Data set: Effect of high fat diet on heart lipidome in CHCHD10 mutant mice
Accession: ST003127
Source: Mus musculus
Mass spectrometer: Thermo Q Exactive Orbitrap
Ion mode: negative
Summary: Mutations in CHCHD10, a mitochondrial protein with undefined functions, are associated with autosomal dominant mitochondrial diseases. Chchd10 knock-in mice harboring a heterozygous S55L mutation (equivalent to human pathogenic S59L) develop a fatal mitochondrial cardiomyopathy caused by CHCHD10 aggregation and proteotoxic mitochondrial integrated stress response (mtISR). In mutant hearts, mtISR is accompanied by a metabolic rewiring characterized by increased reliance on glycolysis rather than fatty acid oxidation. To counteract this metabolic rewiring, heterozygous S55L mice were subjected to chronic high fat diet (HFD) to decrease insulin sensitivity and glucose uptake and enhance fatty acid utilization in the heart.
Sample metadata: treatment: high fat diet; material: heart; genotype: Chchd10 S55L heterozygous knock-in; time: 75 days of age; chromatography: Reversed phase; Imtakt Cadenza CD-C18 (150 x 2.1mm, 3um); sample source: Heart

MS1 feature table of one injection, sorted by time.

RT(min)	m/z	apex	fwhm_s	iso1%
15.52	909.5501	1.3e5	12	-
15.52	843.4820	1.2e5	9	50
15.52	844.4206	7.2e4	13	-
15.52	837.5278	5.4e4	8	-
15.54	881.4773	3.2e5	10	49
15.54	803.4609	2.0e5	10	40
15.54	1198.7407	1.0e5	13	-
15.54	780.5504	9.9e4	14	44
15.54	898.4651	9.3e4	9	-
15.54	876.4634	8.1e4	9	-
15.54	943.4467	7.7e4	10	-
15.54	786.4707	6.3e4	15	30
15.54	759.5649	5.6e4	10	-
15.54	897.4520	5.1e4	11	-
15.56	1263.7155	1.5e5	12	-
15.56	831.5473	1.3e5	6	79
15.56	829.4640	1.1e5	11	-
15.56	1068.6677	9.5e4	13	77
15.56	949.4647	9.0e4	10	51
15.56	886.4317	7.0e4	9	59
15.56	871.4468	6.4e4	12	50
15.56	1280.7058	4.5e4	8	73
15.58	792.5183	1.2e5	13	47
15.58	749.5228	1.1e5	14	-
15.58	953.5391	9.6e4	9	-
15.58	910.5578	6.9e4	16	-
15.58	1331.6958	5.1e4	12	-
15.58	848.5370	4.9e4	8	-
15.60	939.4888	8.0e4	18	70
15.60	299.9186	5.0e4	16	-
15.60	969.5643	4.7e4	9	67
15.61	838.5606	1.8e5	15	56
15.61	1165.6891	1.0e5	16	68
15.61	749.4933	6.9e4	6	-
15.63	1264.7156	2.0e5	14	63
15.63	839.5036	1.5e5	8	42
15.63	939.5268	1.3e5	11	-
15.63	1315.7105	1.2e5	12	69
15.63	248.9215	8.2e4	23	-
15.63	1237.6954	6.4e4	11	79
15.63	1332.6993	5.8e4	11	-
15.63	941.5279	5.7e4	12	-
15.63	907.4919	4.3e4	12	-
15.65	812.5232	5.8e5	13	48
15.65	1183.7490	1.0e5	12	-
15.65	932.9992	8.2e4	18	-
15.65	880.5108	7.5e4	8	54
15.65	340.2028	6.0e4	22	-
15.65	632.8857	4.7e4	15	-
15.67	844.5134	1.2e5	15	-
15.67	602.4820	9.7e4	9	51
15.67	939.9935	9.7e4	16	58
15.67	748.4905	9.0e4	8	-
15.67	781.4832	5.4e4	8	-
15.67	1232.6485	4.4e4	9	113
15.69	808.5138	4.2e5	16	45
15.69	931.4943	3.0e5	15	93
15.69	820.4672	1.2e5	12	50
15.69	379.2680	7.1e4	9	-
15.69	882.4672	6.3e4	10	51
15.69	860.5811	5.9e4	13	61
15.69	602.8913	5.5e4	14	-
15.69	797.4705	4.5e4	9	-
15.71	847.4860	4.3e5	12	40
15.71	898.4848	3.1e5	13	51
15.71	915.4722	1.0e5	14	64
15.71	312.1717	7.5e4	26	-
15.71	851.5180	6.5e4	12	83
15.71	1535.1031	5.4e4	9	98
15.71	265.1474	5.3e4	22	-
15.73	838.5190	3.2e5	13	43
15.73	843.5096	3.1e5	12	-
15.73	932.4989	2.0e5	9	-
15.73	837.4923	1.7e5	13	-
15.73	860.4927	1.7e5	12	42
15.73	825.5046	1.6e5	12	-
15.73	892.4659	1.6e5	12	47
15.73	846.4699	1.3e5	13	-
15.73	811.4987	1.1e5	12	-
15.73	780.4790	1.0e5	11	-
15.73	1508.0916	1.0e5	9	88
15.73	1539.0381	1.0e5	8	97
15.73	634.8809	9.5e4	20	51
15.73	914.4576	9.4e4	14	-
15.73	1526.0203	8.3e4	9	100
15.73	1530.0725	7.3e4	10	117
15.73	1544.0676	6.7e4	14	100
15.73	1561.0190	6.4e4	7	85
15.73	633.8853	6.2e4	14	-
15.73	859.4866	5.1e4	15	-
15.73	863.4604	5.0e4	8	-
15.73	888.4542	4.9e4	13	-
15.73	908.4394	4.6e4	12	79
15.73	928.4872	4.4e4	8	-
15.75	821.5285	2.6e5	14	52
15.75	1517.0552	1.5e5	9	103
15.75	911.4982	1.0e5	11	40
15.75	950.5845	9.5e4	9	38
15.75	791.4978	9.3e4	15	-
15.75	966.4692	8.2e4	11	-
